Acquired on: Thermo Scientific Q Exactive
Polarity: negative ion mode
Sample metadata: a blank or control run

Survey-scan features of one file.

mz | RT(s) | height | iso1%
98.956 | 507 | 5.6e4 | -
122.025 | 507 | 3.7e4 | -
316.979 | 507 | 3.3e4 | -
224.803 | 508 | 4.9e4 | -
282.948 | 508 | 3.3e4 | -
160.061 | 508 | 1.9e4 | -
148.906 | 509 | 7.0e4 | -
98.966 | 510 | 2.0e4 | -
105.955 | 511 | 5.9e4 | -
118.942 | 514 | 3.3e4 | -
139.040 | 515 | 2.0e4 | -
123.035 | 517 | 2.2e4 | -
105.019 | 517 | 2.3e4 | -
98.966 | 518 | 1.9e4 | -
121.039 | 518 | 4.2e4 | -
217.108 | 518 | 4.2e4 | -
220.996 | 520 | 5.2e4 | -
238.969 | 520 | 3.3e4 | -
257.103 | 520 | 1.9e4 | -
156.998 | 521 | 3.5e4 | -
155.035 | 521 | 2.4e4 | -
216.901 | 521 | 2.3e4 | -
105.955 | 521 | 6.1e4 | -
203.023 | 521 | 5.2e4 | -
299.006 | 522 | 9.7e4 | -
202.026 | 522 | 4.2e4 | -
123.035 | 522 | 2.4e4 | -
148.906 | 523 | 7.0e4 | -
118.994 | 523 | 5.2e4 | -
83.001 | 523 | 4.3e4 | -
178.963 | 524 | 3.3e4 | -
256.996 | 524 | 5.8e4 | -
218.999 | 524 | 2.2e4 | -
217.105 | 524 | 2.2e4 | -
103.040 | 525 | 2.0e5 | -
105.955 | 525 | 5.9e4 | -
124.984 | 525 | 5.3e4 | -
218.006 | 526 | 1.5e5 | -
119.077 | 526 | 4.9e4 | -
123.035 | 526 | 2.7e4 | -
121.039 | 528 | 4.4e4 | -
381.009 | 528 | 2.6e4 | -
216.902 | 528 | 2.0e4 | -
202.029 | 529 | 2.3e4 | -
148.906 | 530 | 6.5e4 | -
219.007 | 531 | 2.8e4 | -
160.937 | 531 | 1.9e4 | -
119.076 | 531 | 5.8e4 | -
105.955 | 531 | 5.4e4 | -
182.922 | 531 | 3.6e4 | -
142.925 | 531 | 3.0e4 | -
123.036 | 531 | 2.5e4 | -
187.905 | 532 | 7.7e4 | -
338.999 | 532 | 2.3e4 | -
153.031 | 532 | 1.8e4 | -
161.936 | 532 | 6.1e4 | -
121.039 | 532 | 3.7e4 | -
145.914 | 532 | 2.0e4 | -
163.061 | 532 | 1.8e4 | -
141.070 | 533 | 2.2e5 | -
217.836 | 533 | 2.9e4 | -
118.993 | 534 | 5.6e4 | -
90.971 | 534 | 3.4e4 | -
118.927 | 534 | 2.8e4 | -
144.916 | 534 | 7.0e4 | -
322.967 | 535 | 2.3e4 | -
179.035 | 535 | 2.0e4 | -
131.916 | 535 | 1.8e4 | -
100.926 | 536 | 7.7e4 | -
148.906 | 536 | 5.9e4 | -
101.924 | 536 | 2.0e4 | -
83.049 | 537 | 4.3e4 | -
97.931 | 537 | 3.3e4 | -
173.009 | 537 | 2.1e4 | -
105.955 | 537 | 4.9e4 | -
141.921 | 537 | 3.2e4 | -
141.071 | 538 | 2.4e5 | -
132.982 | 538 | 7.0e4 | -
181.014 | 538 | 2.7e4 | -
165.019 | 539 | 1.9e5 | -
118.994 | 539 | 5.0e4 | -
83.001 | 539 | 4.3e4 | -
140.964 | 539 | 2.1e5 | -
149.046 | 541 | 1.9e4 | -
187.061 | 541 | 6.9e4 | -
175.061 | 542 | 1.1e5 | -
205.072 | 542 | 1.1e5 | -
215.056 | 542 | 2.1e4 | -
173.045 | 543 | 9.4e4 | -
191.056 | 543 | 6.3e4 | -
203.056 | 543 | 4.4e4 | -
145.014 | 543 | 2.3e4 | -
140.964 | 544 | 1.7e5 | -
98.972 | 545 | 2.2e5 | -
119.077 | 545 | 4.8e4 | -
156.997 | 545 | 2.8e4 | -
280.957 | 545 | 2.8e4 | -
159.030 | 545 | 2.2e4 | -
115.004 | 546 | 2.3e5 | -
129.019 | 546 | 2.2e5 | 5
